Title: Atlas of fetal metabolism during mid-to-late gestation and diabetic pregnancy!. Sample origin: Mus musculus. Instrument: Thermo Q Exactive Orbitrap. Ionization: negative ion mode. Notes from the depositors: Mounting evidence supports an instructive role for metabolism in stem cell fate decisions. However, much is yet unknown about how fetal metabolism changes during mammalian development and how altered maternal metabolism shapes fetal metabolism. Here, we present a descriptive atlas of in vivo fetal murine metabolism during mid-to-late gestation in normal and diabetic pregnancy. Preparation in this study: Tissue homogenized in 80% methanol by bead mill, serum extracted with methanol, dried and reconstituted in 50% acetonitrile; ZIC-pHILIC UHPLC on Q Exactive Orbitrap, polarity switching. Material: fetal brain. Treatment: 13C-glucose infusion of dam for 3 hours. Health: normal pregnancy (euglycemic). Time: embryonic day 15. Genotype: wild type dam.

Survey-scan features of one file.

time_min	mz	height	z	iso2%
12.37	462.0029	7.3e4	-	-
12.37	488.1355	6.1e4	1	-
12.37	184.9327	4.8e4	-	-
12.37	510.1329	4.6e4	-	-
12.37	504.1136	4.6e4	-	-
12.37	526.0944	3.9e4	-	-
12.37	441.9683	2.0e4	-	-
12.37	365.0140	1.9e4	-	-
12.37	441.0233	1.9e4	-	-
12.37	190.9901	1.5e4	-	-
12.43	319.9933	2.4e5	-	-
12.43	194.0287	2.1e5	-	-
12.43	182.9878	1.4e5	-	-
12.43	531.1487	8.8e4	1	-
12.43	195.0322	7.3e4	1	-
12.43	184.9880	4.8e4	-	-
12.43	184.9516	4.2e4	-	-
12.43	159.5490	3.8e4	-	-
12.43	119.0336	2.3e4	-	-
12.43	478.0043	1.9e4	-	-
12.43	521.5493	1.9e4	-	-
12.43	709.0541	1.4e4	-	-
12.48	137.5312	2.1e5	-	-
12.48	172.0602	2.0e5	1	-
12.48	324.0748	1.8e5	-	-
12.48	80.0155	1.6e5	-	-
12.48	984.1809	1.4e5	1	-
12.48	284.0402	1.3e5	-	-
12.48	71.2378	9.9e4	-	-
12.48	679.0827	9.8e4	1	19
12.48	173.0078	8.0e4	-	-
12.48	150.5208	7.7e4	-	-
12.48	380.0279	7.5e4	-	-
12.48	490.1237	7.4e4	-	-
12.48	665.0884	7.1e4	-	-
12.48	325.0785	7.0e4	-	-
12.48	761.0902	5.2e4	-	-
12.48	852.2173	5.0e4	-	-
12.48	73.6803	4.7e4	-	-
12.48	362.0299	4.5e4	-	-
12.48	129.0275	4.3e4	-	-
12.48	306.0641	3.9e4	-	-
12.48	107.5206	3.8e4	-	-
12.48	346.0574	3.6e4	-	-
12.48	417.9919	3.5e4	-	-
12.48	362.0174	3.3e4	-	-
12.48	326.0816	3.3e4	-	-
12.48	86.0227	3.2e4	-	-
12.48	213.0632	3.0e4	-	-
12.48	71.2367	2.9e4	-	-
12.48	75.5128	2.6e4	-	-
12.48	213.0773	2.4e4	-	-
12.48	132.9658	2.4e4	-	-
12.48	126.0546	2.3e4	-	-
12.48	441.9968	1.7e4	-	-
12.48	80.2664	1.7e4	-	-
12.48	73.6792	1.6e4	-	-
12.48	156.1017	1.6e4	-	-
12.48	190.9481	1.5e4	-	-
12.48	144.0289	1.5e4	-	-
12.48	294.9929	1.4e4	-	-
12.54	319.9148	2.2e5	-	-
12.54	685.0952	2.1e5	1	-
12.54	502.0118	1.6e5	1	-
12.54	183.0276	1.5e5	-	-
12.54	196.0602	1.0e5	-	-
12.54	423.0382	6.6e4	-	-
12.54	701.0625	6.5e4	-	-
12.54	358.0080	6.5e4	-	-
12.54	302.1884	6.4e4	-	-
12.54	398.0381	6.1e4	-	-
12.54	182.9956	5.1e4	-	-
12.54	185.0264	4.9e4	-	-
12.54	320.1040	4.6e4	-	-
12.54	501.0157	4.3e4	-	-
12.54	129.5156	3.8e4	-	-
12.54	302.1020	3.2e4	-	-
12.54	160.0245	3.0e4	-	-
12.54	687.0702	2.9e4	-	-
12.54	783.0691	2.7e4	-	-
12.54	874.1987	2.6e4	-	-
12.54	512.1054	2.1e4	-	-
12.54	172.0239	1.8e4	-	-
12.54	198.0399	1.7e4	-	-
12.59	358.0177	1.3e5	1	-
12.59	319.9845	9.5e4	-	-
12.59	320.1432	7.7e4	-	-
12.59	707.0763	6.2e4	-	-
12.59	723.0449	4.1e4	-	-
12.59	380.0000	3.9e4	-	-
12.59	100.0388	2.1e4	-	-
12.59	579.9889	1.6e4	-	-
12.65	440.0201	1.3e5	-	-
12.65	440.0069	6.5e4	-	-
12.65	364.0132	3.9e4	-	-
12.65	535.9946	3.3e4	-	-
12.65	244.1657	2.7e4	-	-
12.65	446.0170	2.3e4	-	-
12.65	159.0651	1.7e4	-	-
12.65	407.9892	1.5e4	-	-
12.70	94.9916	1.6e5	-	-
12.70	306.1660	5.2e4	-	-
12.70	553.1312	4.7e4	-	-
12.70	461.9885	3.0e4	-	-
12.70	523.9935	2.5e4	-	-
12.70	230.9854	2.0e4	-	-
12.70	532.1133	1.6e4	-	-
12.76	182.9562	1.1e5	-	-
12.76	386.0072	7.2e4	-	-
12.76	313.1849	3.7e4	-	-
12.76	94.9549	2.4e4	-	-
12.76	379.9890	2.1e4	-	-
12.76	287.0381	2.0e4	-	-
12.76	254.9811	1.7e4	-	-
12.76	269.0726	1.5e4	-	-
12.81	272.8827	2.5e5	-	-
12.81	195.9047	2.4e5	1	-
12.81	182.8962	1.4e5	-	-
12.81	182.9369	1.3e5	-	-
12.81	117.9273	1.3e5	-	-
12.81	192.9103	7.7e4	-	-
12.81	196.9021	6.4e4	-	-
12.81	114.9327	5.8e4	-	-
12.81	273.8825	5.6e4	-	-
12.81	494.1725	4.9e4	-	-
12.81	516.1551	4.7e4	-	-
12.81	276.9316	4.1e4	-	-
12.81	182.9803	3.6e4	-	-
12.81	350.8595	3.5e4	-	-
12.81	336.8975	3.4e4	-	-
12.81	538.1374	3.3e4	-	-
12.81	274.8801	2.4e4	-	-
12.81	291.0547	1.7e4	-	-
12.81	115.9193	1.6e4	-	-
12.87	319.0626	1.5e5	-	-
12.87	112.9359	3.9e4	-	-
12.87	290.8933	3.7e4	-	-
12.87	241.0854	1.4e4	-	-
12.87	116.9133	1.3e4	-	-
12.87	363.1732	1.3e4	-	-
12.93	341.1908	4.9e4	-	-
12.93	182.9468	4.0e4	-	-
12.93	293.1753	2.1e4	-	-
12.93	173.1270	2.1e4	-	-
12.93	233.1021	2.1e4	-	-
12.98	293.0626	9.4e4	-	-
12.98	279.0680	8.8e4	1	-
12.98	384.1914	6.9e4	-	-
12.98	154.0608	5.0e4	-	-
12.98	295.0328	4.1e4	-	-
12.98	343.0625	4.0e4	-	-
12.98	173.0782	3.6e4	-	-
12.98	485.0248	2.1e4	-	-
12.98	251.0521	2.0e4	-	-
12.98	373.0649	1.6e4	-	-
12.98	543.3083	1.6e4	-	-
13.03	369.1969	1.9e5	1	-
13.03	154.9460	1.9e5	-	-
13.03	235.0780	1.4e5	1	-
13.03	347.2151	1.2e5	1	-
13.03	301.0499	8.6e4	-	-
13.03	178.0586	7.6e4	-	-
13.03	271.0808	6.7e4	-	-
13.03	391.1789	6.0e4	-	-
13.03	174.1007	5.8e4	-	-
13.03	229.0610	5.7e4	-	-
13.03	211.0591	4.0e4	-	-
13.03	253.0759	3.6e4	-	-
13.03	521.3260	3.5e4	-	-
13.03	362.1470	3.4e4	-	-
13.03	156.0766	3.2e4	-	-
13.03	445.1920	2.1e4	-	-
13.03	475.1619	2.0e4	-	-
13.03	295.0418	2.0e4	-	-
13.03	251.0935	2.0e4	-	-
13.03	170.1002	2.0e4	-	-
13.03	155.9456	2.0e4	-	-
13.03	381.2022	1.8e4	-	-
13.03	467.1738	1.7e4	-	-
13.03	347.0685	1.7e4	-	-
13.03	489.1560	1.5e4	-	-
13.03	341.0423	1.5e4	-	-
13.03	385.0319	1.4e4	-	-
13.09	183.0302	1.3e5	-	-
13.09	174.9535	1.0e5	-	-
13.09	257.0861	7.5e4	-	-
13.09	213.0833	5.5e4	-	-
13.09	315.0442	4.3e4	-	-
13.09	233.9234	2.7e4	-	-
13.09	182.9260	2.5e4	-	-
13.09	319.0481	2.1e4	-	-
13.09	407.0478	2.0e4	-	-
13.09	335.0253	2.0e4	-	-
13.09	195.0501	2.0e4	-	-
13.09	317.0237	1.9e4	-	-
13.09	337.0265	1.7e4	-	-
13.14	232.9239	1.9e5	-	-
13.14	173.9563	1.5e5	1	-
13.14	173.1631	3.4e4	-	-
13.14	173.0412	2.4e4	-	-
13.14	292.0154	1.5e4	-	-
13.14	527.9555	1.3e4	-	-
13.19	124.0060	4.0e4	-	-
13.19	317.8731	2.6e4	-	-
13.25	118.9501	4.3e4	-	-
13.25	234.9205	1.6e4	-	-
13.30	308.0569	2.7e4	-	-
13.30	178.9021	1.8e4	-	-
13.30	152.9257	1.7e4	-	-
13.30	328.0576	1.6e4	-	-
13.36	220.9353	3.4e4	-	-
13.36	184.9530	3.1e4	-	-
13.36	184.9483	1.4e4	-	-
13.41	493.0683	1.5e4	-	-
13.46	449.1039	2.3e5	1	14
13.46	224.0480	5.5e4	-	-
13.46	471.0857	3.9e4	-	-
13.46	136.9607	2.6e4	-	-
13.46	192.9183	2.1e4	-	-
13.46	320.8953	1.9e4	-	-
13.46	292.8908	1.6e4	-	-
13.52	182.9303	5.5e4	-	-
13.52	293.0838	1.7e4	-	-
13.52	315.0654	1.6e4	-	-
13.58	209.1009	8.3e4	-	-
13.58	158.9427	5.4e4	-	-
13.58	249.0939	2.5e4	-	-
13.58	307.0794	2.3e4	-	-
13.58	196.9276	2.2e4	-	-
13.58	258.8909	1.4e4	-	-
13.58	236.9207	1.4e4	-	-
13.63	182.9380	8.9e4	-	-
13.63	184.8922	4.0e4	-	-
13.69	182.8983	1.2e5	-	-
13.69	310.9014	3.5e4	-	-
13.69	94.9547	2.2e4	-	-
13.75	134.9596	4.2e4	-	-
13.75	286.0125	1.5e4	-	-
13.81	411.0887	3.5e4	-	-
13.81	139.0056	2.0e4	-	-
13.81	322.8472	1.7e4	-	-
13.81	180.9510	1.5e4	-	-
13.81	240.8700	1.4e4	-	-
13.81	300.8527	1.3e4	-	-
13.87	260.8731	1.8e5	-	-
13.87	118.9408	1.0e5	-	-
13.87	282.8550	6.2e4	-	-
13.87	184.9523	3.4e4	-	-
13.87	358.8369	2.6e4	-	-
13.87	378.8425	2.5e4	-	-
13.87	136.9482	2.1e4	-	-
13.87	358.8495	1.8e4	-	-
13.87	156.0654	1.7e4	-	-
13.87	471.9602	1.5e4	-	-
13.87	276.8468	1.3e4	-	-
14.04	182.9349	1.4e5	-	-
14.04	183.0297	1.1e5	-	-
14.04	298.9128	4.3e4	-	-
14.04	184.9321	4.2e4	-	-
14.04	94.9688	2.2e4	-	-
14.04	156.9537	1.6e4	-	-
14.10	182.9937	4.0e4	-	-
14.10	185.0263	4.0e4	-	-
14.16	170.9957	1.4e5	-	-
14.16	94.9545	2.3e4	-	-
14.22	406.9013	1.9e5	-	-
14.22	158.9241	1.6e5	-	-
14.22	340.8390	1.3e5	-	-
14.22	362.8211	4.3e4	-	-
14.22	484.8784	2.8e4	-	-
14.22	178.9140	2.7e4	-	-
14.22	384.8031	1.8e4	-	-
14.22	320.8615	1.4e4	-	-
14.28	182.9561	1.2e5	-	-
14.34	208.9337	3.0e4	-	-
14.34	388.8910	1.9e4	-	-
14.34	416.8320	1.6e4	-	-
14.34	361.1496	1.3e4	-	-
14.46	182.9305	6.3e4	-	-
14.51	76.9686	1.0e5	-	-
14.51	280.9040	1.7e4	-	-
14.51	184.9260	1.5e4	-	-
14.57	182.9374	1.1e5	-	-
14.57	182.9865	5.9e4	-	-
14.57	184.9340	3.7e4	-	-
14.63	78.9575	3.5e4	-	-
14.63	194.9390	3.4e4	-	-
14.68	430.8724	1.7e4	-	-
14.75	209.8920	2.4e4	-	-
14.75	420.8053	2.0e4	-	-
14.81	398.8232	7.7e4	-	-
14.81	206.0457	7.5e4	-	-
14.81	78.9576	3.6e4	-	-
14.81	184.9517	3.6e4	-	-
14.81	198.9077	2.0e4	-	-
14.81	354.9032	1.4e4	-	-
14.86	250.0360	6.8e4	-	-
14.86	94.9760	1.3e4	-	-
14.92	182.9811	2.9e4	-	-
14.92	182.9995	2.9e4	-	-
14.98	182.9551	1.2e5	-	-
14.98	182.9872	8.6e4	-	-
15.16	183.0297	1.1e5	-	-
15.16	182.9948	4.3e4	-	-
15.21	182.8992	8.9e4	-	-
15.21	184.8952	3.0e4	-	-
15.27	408.8890	1.5e4	-	-
15.33	235.9527	1.1e5	-	-
15.33	313.9303	2.6e4	-	-
15.33	148.9606	1.8e4	-	-
15.39	176.9409	2.8e4	-	-
15.39	142.9618	1.4e4	-	-
15.45	156.9418	1.3e5	-	-
15.45	140.9642	9.1e4	-	-
15.45	184.9870	3.9e4	-	-
15.51	182.9789	3.9e4	-	-
15.51	94.9822	1.5e4	-	-
15.63	182.9348	1.1e5	-	-
15.63	182.9874	9.6e4	-	-
15.63	184.9518	3.3e4	-	-
15.63	158.9747	2.0e4	-	-
15.63	94.9686	2.0e4	-	-
15.68	182.8966	1.3e5	-	-
15.68	123.9451	2.4e4	-	-
15.68	172.9161	1.5e4	-	-
15.68	206.9365	1.5e4	-	-
15.68	394.8587	1.4e4	-	-
15.74	407.9008	3.9e4	-	-
15.74	94.9821	1.4e4	-	-
15.80	252.9434	2.4e4	-	-
15.85	183.0270	9.8e4	-	-
15.91	268.0706	1.9e4	-	-
15.91	370.8924	1.3e4	-	-
15.97	182.8987	1.3e5	-	-
15.97	184.8947	4.3e4	-	-
15.97	94.9551	2.2e4	-	-
16.03	182.9376	1.0e5	-	-
16.03	184.9315	4.0e4	-	-
16.03	372.8752	2.2e4	-	-
16.03	94.9692	1.9e4	-	-
16.03	276.9256	1.6e4	-	-
16.03	330.8590	1.5e4	-	-
16.14	183.0297	1.1e5	-	-
16.14	184.9881	3.9e4	-	-
16.14	185.0279	3.5e4	-	-
16.14	330.9212	2.5e4	-	-
16.14	234.9317	1.6e4	-	-
16.20	314.8852	1.3e5	-	-
16.20	292.9157	1.9e4	-	-
16.20	372.9138	1.6e4	-	-
16.20	212.9495	1.5e4	-	-
16.20	94.9822	1.4e4	-	-
16.26	182.9931	5.7e4	-	-
16.26	498.8263	1.5e4	-	-
16.32	185.0247	2.9e4	-	-
16.32	348.8603	1.4e4	-	-
16.38	414.8441	3.9e4	-	-
16.38	251.9465	3.0e4	-	-
16.38	388.8530	1.8e4	-	-
16.38	173.9688	1.5e4	-	-
16.43	182.8969	1.2e5	-	-
16.43	329.9236	4.5e4	-	-
16.43	232.9362	1.6e4	-	-
16.49	118.0076	1.9e4	-	-
16.49	328.8867	1.4e4	-	-
16.55	172.9691	2.5e5	-	-
16.55	392.8624	5.4e4	-	-
16.55	408.9000	2.2e4	-	-
16.55	436.8254	1.8e4	-	-
16.55	198.9484	1.7e4	-	-
16.60	182.9562	1.2e5	-	-
16.67	105.9345	5.4e4	-	-
16.67	184.9369	1.5e4	-	-
16.72	415.8435	1.4e4	-	-
16.78	254.9184	1.7e5	-	-
16.78	182.9550	1.1e5	-	-
16.78	184.8948	4.0e4	-	-
16.78	232.9487	1.9e4	-	-
16.78	270.8925	1.8e4	-	-
16.84	182.8988	1.1e5	-	-
16.89	182.9433	2.7e4	-	-
16.89	152.9823	1.3e4	-	-
16.89	215.0664	1.3e4	-	-
16.95	183.0294	1.4e5	-	-
16.95	185.0272	4.4e4	-	-
16.95	95.0037	2.5e4	-	-
16.95	255.9180	1.8e4	-	-
16.95	297.1522	1.6e4	-	-
17.01	154.9584	5.9e4	-	-
17.01	315.8847	2.1e4	-	-
17.07	182.8954	1.0e5	-	-
17.12	182.9380	1.1e5	-	-
17.12	156.9070	5.1e4	-	-
17.12	370.8517	1.5e4	-	-
17.12	158.9075	1.5e4	-	-
17.18	182.9908	1.2e5	-	-
17.18	184.9875	4.1e4	-	-
17.18	182.9454	3.7e4	-	-
17.18	94.9553	1.7e4	-	-
17.24	154.9709	2.6e4	-	-
